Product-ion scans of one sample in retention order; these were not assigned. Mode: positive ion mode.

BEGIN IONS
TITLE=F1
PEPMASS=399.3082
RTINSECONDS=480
105.071 10
117.074 8
118.961 5
129.892 5
150.133 8
162.108 10
175.149 12
238.219 9
296.292 8
311.244 6
328.986 7
330.954 7
347.154 4
372.282 4
380.329 5
397.233 7
399.309 100
END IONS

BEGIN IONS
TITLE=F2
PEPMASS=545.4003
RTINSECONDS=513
80.951 12
96.926 9
184.889 12
185.077 12
225.978 9
252.136 12
266.012 9
270.887 8
273.074 8
305.248 9
313.007 10
327.232 8
369.318 9
375.961 9
379.271 9
391.241 9
415.204 10
504.412 8
543.153 9
543.342 19
543.407 8
545.399 100
END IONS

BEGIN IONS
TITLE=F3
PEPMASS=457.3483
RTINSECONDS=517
109.101 14
125.036 12
137.041 10
212.239 13
214.920 15
221.199 6
230.085 17
247.233 9
271.025 10
277.106 11
315.220 9
321.273 10
331.204 10
332.384 14
339.130 15
343.253 9
369.269 12
396.825 15
398.232 9
412.273 12
455.327 7
457.350 100
END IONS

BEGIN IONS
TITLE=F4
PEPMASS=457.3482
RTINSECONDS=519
66.943 14
107.086 13
125.096 14
205.197 18
206.978 10
212.062 10
235.047 15
236.274 11
247.243 13
298.297 14
320.166 7
328.118 13
343.220 10
352.365 7
367.137 9
367.217 9
375.171 11
419.106 7
424.897 12
455.229 14
455.311 9
457.347 100
END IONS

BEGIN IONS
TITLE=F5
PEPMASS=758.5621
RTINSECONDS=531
86.094 7
148.976 9
183.846 7
184.074 100
185.073 10
186.078 11
332.899 8
333.265 8
341.194 10
351.228 12
384.161 8
400.384 7
428.263 8
431.279 10
523.946 9
569.325 8
572.055 7
670.277 9
738.342 7
756.253 8
756.555 8
758.565 18
END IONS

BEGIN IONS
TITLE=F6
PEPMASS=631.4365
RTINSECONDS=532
117.091 16
167.963 14
171.095 12
208.000 13
244.105 14
273.054 11
284.260 10
286.799 10
286.991 10
304.235 12
312.754 16
333.262 15
333.287 11
334.275 10
349.186 11
375.283 10
403.090 13
440.172 15
573.321 10
581.163 11
629.389 10
631.437 100
END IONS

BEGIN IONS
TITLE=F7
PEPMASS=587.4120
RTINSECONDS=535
90.975 7
144.068 9
163.907 9
164.914 9
185.083 9
189.072 12
245.156 7
270.881 10
284.276 8
319.313 8
338.230 10
361.994 7
384.988 8
386.268 13
441.286 10
457.340 8
465.448 10
469.949 7
471.113 11
494.952 10
528.242 8
587.412 100
END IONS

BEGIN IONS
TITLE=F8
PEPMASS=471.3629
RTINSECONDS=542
91.021 13
139.019 12
160.923 11
161.099 11
189.009 14
216.055 11
225.074 12
237.179 11
270.926 11
301.136 11
301.212 14
320.343 11
332.319 13
378.238 12
401.913 15
402.970 11
419.228 14
425.308 16
431.350 14
469.318 25
469.390 11
471.364 100
END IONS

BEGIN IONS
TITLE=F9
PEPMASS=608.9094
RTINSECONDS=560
87.044 67
119.087 66
145.086 53
168.954 50
175.135 100
193.078 54
216.111 82
229.136 56
283.268 69
287.682 94
341.194 50
354.331 56
371.164 52
388.792 60
469.294 59
493.353 55
565.235 58
568.036 52
592.388 57
605.479 55
606.418 57
606.464 55
END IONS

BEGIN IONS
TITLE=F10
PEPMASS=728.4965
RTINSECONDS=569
108.086 15
157.103 27
166.088 16
184.072 20
186.121 29
203.090 13
208.904 10
215.145 24
233.175 11
244.919 12
342.774 15
347.235 11
395.934 13
421.225 11
447.294 12
501.251 12
545.337 11
668.313 12
685.433 100
686.433 38
726.529 11
728.494 65
END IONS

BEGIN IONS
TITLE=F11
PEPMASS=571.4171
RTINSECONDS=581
51.920 11
140.063 8
197.062 9
213.004 10
240.879 13
273.136 11
284.303 8
304.273 12
311.325 10
312.318 10
315.968 11
344.997 9
346.787 9
354.806 9
377.272 8
405.328 9
528.351 11
529.307 9
565.513 9
568.363 12
568.879 11
571.418 100
END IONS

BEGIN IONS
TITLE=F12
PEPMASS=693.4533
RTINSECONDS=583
115.075 10
194.060 10
203.138 12
227.121 8
232.128 11
251.121 8
329.235 12
360.290 10
371.231 10
433.003 9
437.208 8
439.226 17
495.253 11
505.352 16
545.509 9
554.333 10
582.506 12
607.384 12
663.464 10
690.489 18
691.443 13
693.455 100
END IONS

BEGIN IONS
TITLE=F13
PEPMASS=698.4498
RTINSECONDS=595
88.054 13
89.061 15
101.096 23
114.061 14
175.133 15
185.113 14
190.905 14
192.162 15
200.122 33
203.127 30
229.142 28
230.136 15
261.171 23
319.210 15
332.964 14
342.771 14
345.873 13
371.166 15
413.259 21
481.805 13
665.465 13
698.451 100
END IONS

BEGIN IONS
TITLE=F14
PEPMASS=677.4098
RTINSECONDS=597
117.091 8
203.127 7
242.846 7
324.187 7
360.706 8
373.268 7
402.053 8
439.216 23
495.264 61
496.267 12
538.373 7
551.330 73
552.257 7
552.325 12
607.392 100
607.481 9
608.390 20
619.569 7
655.406 8
663.456 40
664.456 10
677.409 26
END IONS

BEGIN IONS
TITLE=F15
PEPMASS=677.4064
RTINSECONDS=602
115.099 11
211.094 8
285.041 8
293.210 9
322.243 10
353.796 7
371.163 8
408.259 11
439.196 10
495.267 43
545.453 8
551.327 100
552.338 16
574.365 8
603.763 11
607.392 65
607.501 10
608.397 13
631.496 9
663.449 37
664.462 25
677.404 21
END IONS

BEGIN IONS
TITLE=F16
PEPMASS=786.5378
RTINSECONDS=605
64.022 25
87.044 28
117.090 31
124.087 100
157.104 32
175.134 45
184.075 100
185.070 25
186.123 28
203.141 27
215.144 99
243.088 26
273.184 29
302.826 29
360.756 26
400.724 36
452.782 28
521.870 25
534.879 26
663.448 34
784.587 32
786.539 86
END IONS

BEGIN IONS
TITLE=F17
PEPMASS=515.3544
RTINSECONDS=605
104.990 11
189.061 10
203.178 12
228.232 12
273.913 13
280.928 18
283.265 13
284.270 12
315.185 16
319.796 12
320.785 11
347.187 10
354.855 10
363.805 10
371.159 12
404.385 12
408.790 11
451.366 14
470.307 14
513.282 11
513.494 11
515.352 100
END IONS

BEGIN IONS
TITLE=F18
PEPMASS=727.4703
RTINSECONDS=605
87.042 2
685.281 2
685.435 100
686.438 40
687.445 10
688.445 3
727.465 3
END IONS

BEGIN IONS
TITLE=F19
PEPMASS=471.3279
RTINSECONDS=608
81.071 12
132.099 8
169.158 9
188.031 10
203.025 10
245.844 11
274.110 12
283.272 13
284.813 10
301.209 8
302.016 12
311.216 8
346.787 10
350.822 10
361.147 10
372.123 9
383.008 9
418.472 8
425.335 8
469.384 23
469.436 8
471.332 100
END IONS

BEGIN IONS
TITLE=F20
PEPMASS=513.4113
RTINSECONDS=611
90.992 14
162.911 10
178.094 12
184.885 9
200.165 10
208.887 12
224.901 8
255.052 10
262.869 12
283.266 14
283.318 9
302.255 8
318.780 9
341.186 10
341.822 8
345.821 11
355.810 9
378.304 11
410.386 8
412.277 9
443.305 9
513.410 100
END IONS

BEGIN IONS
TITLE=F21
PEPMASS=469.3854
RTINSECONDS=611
106.048 5
135.000 9
140.971 10
149.020 7
184.887 11
185.888 7
229.046 7
257.071 8
267.112 8
268.986 11
289.211 11
407.026 5
425.261 8
430.178 5
463.917 4
465.970 8
466.292 8
466.538 12
467.302 7
467.371 6
469.385 100
END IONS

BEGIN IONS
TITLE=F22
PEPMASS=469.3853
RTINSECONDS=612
95.080 10
96.094 10
109.101 9
116.056 13
165.095 11
176.065 10
201.865 8
238.190 11
241.151 9
255.048 9
276.722 8
282.816 9
285.806 10
296.911 11
316.799 8
332.337 11
403.321 10
423.480 11
425.322 8
466.516 9
467.378 11
469.383 100
END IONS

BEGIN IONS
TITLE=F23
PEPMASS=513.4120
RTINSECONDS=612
107.976 18
143.015 12
165.128 11
175.001 10
242.855 9
261.074 10
270.838 10
280.974 9
283.258 9
284.812 12
286.829 11
308.832 11
349.178 13
408.801 9
409.806 9
411.284 11
426.796 9
469.341 10
469.370 11
472.131 10
508.967 9
513.409 100
END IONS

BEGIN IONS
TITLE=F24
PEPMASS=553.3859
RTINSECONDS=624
85.064 12
113.132 11
164.919 16
186.899 12
220.053 11
282.272 13
286.927 14
296.333 13
329.080 12
371.256 12
383.133 12
459.259 13
473.441 12
550.618 33
551.104 15
551.300 12
551.348 14
551.426 16
551.519 12
551.637 32
551.719 12
553.389 100
END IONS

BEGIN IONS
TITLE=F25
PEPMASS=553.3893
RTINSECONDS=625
117.093 21
132.994 17
162.052 18
162.906 17
163.005 16
163.073 15
179.072 19
186.889 18
211.033 16
250.173 15
282.295 18
282.820 16
296.253 25
415.119 18
493.308 16
496.975 15
538.031 16
550.630 47
551.449 16
551.627 39
551.714 16
553.386 100
END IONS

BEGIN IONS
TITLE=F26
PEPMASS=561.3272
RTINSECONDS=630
80.948 12
82.947 14
148.087 14
162.052 22
203.113 16
213.010 13
230.067 13
242.279 15
255.052 13
265.147 14
284.818 14
299.173 16
302.815 13
414.334 13
429.486 17
438.202 15
484.076 14
515.314 19
534.740 12
559.381 36
559.521 34
561.322 100
END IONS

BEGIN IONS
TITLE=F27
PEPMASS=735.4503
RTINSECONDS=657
87.043 14
108.086 13
157.122 14
184.070 16
184.891 13
218.918 12
226.953 23
228.033 12
249.147 14
285.152 12
331.211 15
343.098 12
345.182 12
393.229 13
399.216 12
402.759 12
407.303 13
429.268 12
569.060 12
628.965 12
667.933 12
735.448 100
END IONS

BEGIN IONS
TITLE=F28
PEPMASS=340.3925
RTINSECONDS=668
90.975 15
105.032 16
141.956 14
142.125 16
184.891 10
213.102 8
222.976 12
281.144 9
294.719 16
296.295 9
340.392 100
END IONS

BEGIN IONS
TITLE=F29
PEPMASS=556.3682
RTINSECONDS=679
80.948 41
135.001 44
162.072 44
179.120 37
216.923 36
218.923 43
263.204 41
283.947 40
284.903 37
301.149 40
314.182 61
317.903 40
329.011 39
364.911 49
370.002 40
370.939 45
509.388 37
553.242 45
553.339 57
553.378 76
553.852 100
554.379 45
END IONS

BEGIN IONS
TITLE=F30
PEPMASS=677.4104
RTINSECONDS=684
106.963 20
107.968 17
167.922 16
216.933 15
226.962 16
230.978 14
244.851 14
266.132 16
287.341 18
291.226 18
322.878 17
336.857 15
337.170 14
337.992 15
345.064 16
366.965 14
426.094 16
442.097 16
551.323 15
653.941 16
675.444 20
677.405 100
END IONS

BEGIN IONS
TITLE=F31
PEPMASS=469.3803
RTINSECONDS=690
133.003 75
170.965 69
176.066 53
181.156 73
184.889 63
185.016 57
215.148 49
216.933 59
239.106 48
242.292 63
244.907 54
252.033 73
252.879 75
287.172 100
337.795 53
355.957 55
368.094 57
411.201 57
429.009 49
466.534 75
467.819 65
469.373 98
END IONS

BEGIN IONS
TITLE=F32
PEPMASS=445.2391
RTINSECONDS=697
107.966 13
133.990 13
140.047 15
148.978 11
160.036 11
174.933 10
208.941 13
245.106 11
255.118 18
295.939 9
323.117 10
331.203 14
341.202 12
375.013 13
385.182 14
399.230 51
400.241 14
401.232 11
425.097 10
443.302 27
443.340 19
445.243 100
END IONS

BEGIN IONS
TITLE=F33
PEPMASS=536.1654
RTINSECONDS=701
98.067 14
147.085 14
149.044 37
150.047 18
167.055 30
183.026 14
221.083 17
239.092 20
281.051 52
282.047 19
282.281 22
299.061 100
300.060 17
301.063 23
326.975 15
341.018 17
344.980 16
346.980 21
359.028 23
360.028 21
381.802 18
417.031 18
END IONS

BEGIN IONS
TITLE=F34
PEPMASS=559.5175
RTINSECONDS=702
109.101 33
128.952 22
134.014 20
158.961 20
162.050 28
179.097 20
216.921 32
218.911 20
219.089 21
261.123 22
284.871 34
288.148 20
325.173 24
387.837 26
389.264 27
418.977 20
503.280 25
515.325 22
524.927 29
538.499 28
557.090 20
559.519 100
END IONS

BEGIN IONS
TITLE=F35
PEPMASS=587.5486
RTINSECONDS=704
134.999 11
158.965 18
200.124 11
216.925 19
218.918 11
225.199 10
226.949 22
242.284 9
247.086 9
268.850 10
274.831 12
292.996 9
325.215 10
333.160 9
333.229 9
364.043 11
428.202 9
471.333 10
536.355 11
538.267 12
585.519 11
587.551 100
END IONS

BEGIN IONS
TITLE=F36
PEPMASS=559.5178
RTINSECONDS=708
120.986 15
158.961 22
162.050 18
200.949 16
210.009 18
216.922 23
226.949 32
237.054 15
260.176 19
287.008 17
333.022 18
431.342 16
443.787 16
481.395 16
515.302 28
515.336 15
517.330 16
532.403 19
537.355 16
557.436 16
557.509 20
559.515 100
END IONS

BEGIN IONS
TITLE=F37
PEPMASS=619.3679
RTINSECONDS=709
158.960 14
163.064 13
187.030 12
191.028 15
216.921 11
222.980 13
256.107 13
262.258 13
313.130 16
380.744 18
411.761 12
418.122 13
419.290 12
443.787 14
448.839 13
453.314 13
453.958 14
455.331 11
616.583 17
616.638 13
617.456 14
619.365 100
END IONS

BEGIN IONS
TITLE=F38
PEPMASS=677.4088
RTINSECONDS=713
177.012 14
183.063 14
226.951 15
232.092 13
282.901 15
287.180 15
288.948 16
290.830 14
302.985 13
326.892 12
418.957 12
427.101 14
439.923 13
448.301 13
460.483 14
483.094 13
551.331 13
663.465 15
675.443 18
675.503 15
675.575 12
677.411 100
END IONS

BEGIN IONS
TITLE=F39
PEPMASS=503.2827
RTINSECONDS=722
90.978 12
107.971 13
148.983 15
162.042 13
162.999 15
252.862 10
276.910 12
277.016 14
320.870 16
333.189 12
371.154 16
400.317 15
435.185 14
437.199 15
444.339 10
457.274 38
458.282 11
477.289 12
500.148 15
501.373 10
501.437 11
503.282 100
END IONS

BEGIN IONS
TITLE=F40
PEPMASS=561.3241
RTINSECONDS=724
115.075 14
149.071 12
162.052 23
165.121 12
186.962 11
216.924 13
230.993 12
242.936 11
298.988 14
330.842 12
357.150 12
372.251 13
421.245 14
470.962 14
482.769 12
493.357 13
515.325 23
516.344 12
536.355 14
559.377 67
559.516 100
561.324 40
END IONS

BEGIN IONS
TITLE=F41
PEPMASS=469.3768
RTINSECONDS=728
90.979 90
137.008 81
148.043 82
158.023 81
168.923 89
176.031 74
184.891 74
201.030 71
204.091 63
218.916 100
233.125 76
244.975 63
247.008 89
287.181 73
295.915 87
315.936 73
319.742 95
327.344 82
385.209 84
386.975 61
427.297 60
466.543 60
END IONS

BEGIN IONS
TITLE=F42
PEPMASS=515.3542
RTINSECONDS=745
90.976 10
107.962 12
147.833 11
161.024 9
176.067 13
242.846 10
319.217 11
327.240 9
363.789 10
411.273 19
415.971 10
446.257 12
453.771 12
457.356 10
469.313 10
477.203 10
509.389 10
513.381 10
513.414 15
513.505 10
513.555 10
515.355 100
END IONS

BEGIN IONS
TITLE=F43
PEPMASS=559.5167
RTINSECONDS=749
80.947 30
90.979 29
158.964 46
190.905 20
202.080 23
218.919 20
238.922 20
238.949 22
242.846 20
248.996 21
265.137 22
303.819 20
313.732 23
352.793 21
399.233 20
423.158 24
463.726 25
514.296 25
526.978 21
540.151 20
557.430 33
559.517 100
END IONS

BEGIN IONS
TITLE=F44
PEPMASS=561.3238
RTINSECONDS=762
90.979 12
104.067 12
134.023 9
138.911 9
140.968 11
151.089 11
160.034 10
184.891 10
189.036 12
200.945 9
208.941 10
221.007 9
270.004 11
309.132 12
382.223 9
446.710 10
457.296 9
493.356 9
515.319 15
559.384 33
559.517 100
561.326 64
END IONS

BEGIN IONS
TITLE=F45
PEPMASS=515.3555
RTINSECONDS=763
135.000 12
158.964 12
176.063 10
181.951 25
184.888 18
190.928 11
202.162 10
242.841 10
256.260 19
257.270 12
272.962 10
283.259 16
310.833 21
323.160 11
347.145 10
349.015 12
363.787 16
413.686 11
453.792 12
513.413 24
513.526 17
515.353 100
END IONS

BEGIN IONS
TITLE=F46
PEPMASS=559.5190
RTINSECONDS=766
157.125 14
158.961 14
176.018 14
184.886 14
190.968 17
208.947 15
216.924 32
217.073 17
218.990 15
222.976 17
226.951 38
242.861 19
296.946 15
319.035 18
352.811 13
376.096 14
378.815 17
452.899 14
557.046 14
557.488 19
557.534 20
559.517 100
END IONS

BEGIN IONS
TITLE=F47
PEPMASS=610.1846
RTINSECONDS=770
149.043 29
150.051 14
167.056 33
221.085 69
239.095 49
281.047 14
282.049 15
285.010 23
299.061 59
300.072 21
303.096 14
327.334 22
344.975 18
355.069 100
356.078 16
357.067 46
373.077 15
384.769 14
400.983 22
415.036 17
418.989 18
607.427 14
END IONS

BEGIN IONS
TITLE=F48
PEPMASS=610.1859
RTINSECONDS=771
147.063 9
149.045 16
167.055 10
221.084 31
223.065 10
239.094 34
240.095 13
267.001 14
281.050 20
285.011 41
299.062 46
301.058 9
355.070 100
356.070 19
357.070 28
371.106 9
373.082 9
400.981 10
415.042 13
417.042 12
419.000 18
419.992 10
END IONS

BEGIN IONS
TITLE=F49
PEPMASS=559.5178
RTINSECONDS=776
87.050 14
90.979 10
158.989 11
176.052 13
176.071 14
205.103 10
216.925 16
218.917 20
220.924 10
226.951 32
261.228 11
287.095 13
357.145 22
359.147 10
390.801 15
393.024 10
421.322 12
450.989 12
493.144 13
496.992 12
512.007 11
559.515 100
END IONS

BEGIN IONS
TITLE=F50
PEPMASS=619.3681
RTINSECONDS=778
134.013 12
144.930 17
147.080 16
176.065 19
189.071 12
191.022 14
195.082 18
219.031 16
226.950 13
241.092 13
283.014 14
287.054 14
292.071 18
293.234 15
329.116 28
413.165 14
468.553 13
483.197 13
515.255 12
537.437 13
573.363 20
619.364 100
END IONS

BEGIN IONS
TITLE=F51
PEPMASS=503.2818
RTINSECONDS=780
158.847 9
163.071 8
225.220 14
229.064 12
236.121 12
253.166 9
287.065 14
309.133 10
341.205 10
354.226 9
399.228 8
403.653 15
437.220 10
457.279 15
458.274 16
462.998 9
484.417 7
500.362 10
501.345 25
501.385 22
501.456 12
503.282 100
END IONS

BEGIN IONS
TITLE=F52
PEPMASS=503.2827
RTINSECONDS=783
198.090 7
207.173 10
326.180 12
359.702 7
365.121 6
387.246 9
388.240 9
399.245 7
400.234 9
421.234 9
442.352 9
443.507 6
450.091 9
457.289 21
458.280 10
461.234 12
462.182 7
477.660 8
501.370 8
501.435 9
503.282 100
END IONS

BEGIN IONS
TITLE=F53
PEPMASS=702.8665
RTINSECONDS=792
88.049 13
90.975 18
132.960 11
158.964 19
190.104 11
221.137 12
226.952 100
244.979 11
294.861 12
294.938 40
362.924 90
364.930 10
406.940 10
430.916 55
431.915 10
432.932 11
437.874 10
498.898 12
498.933 10
500.897 11
501.979 12
566.889 12
END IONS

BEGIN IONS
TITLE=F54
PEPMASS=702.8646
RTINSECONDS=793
90.974 9
106.959 5
131.032 5
158.965 12
159.964 4
175.094 4
185.081 5
226.951 100
227.004 7
227.954 8
227.991 5
294.938 14
298.967 6
361.017 5
362.928 22
362.978 11
422.888 5
430.918 11
431.916 8
450.897 5
498.900 6
509.098 4
END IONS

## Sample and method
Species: Mus musculus
MS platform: maXis
Sex: female
Extract: ethanol-water (9:1)
Health: healthy
Method: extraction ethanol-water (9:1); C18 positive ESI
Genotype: specific pathogen free
Title: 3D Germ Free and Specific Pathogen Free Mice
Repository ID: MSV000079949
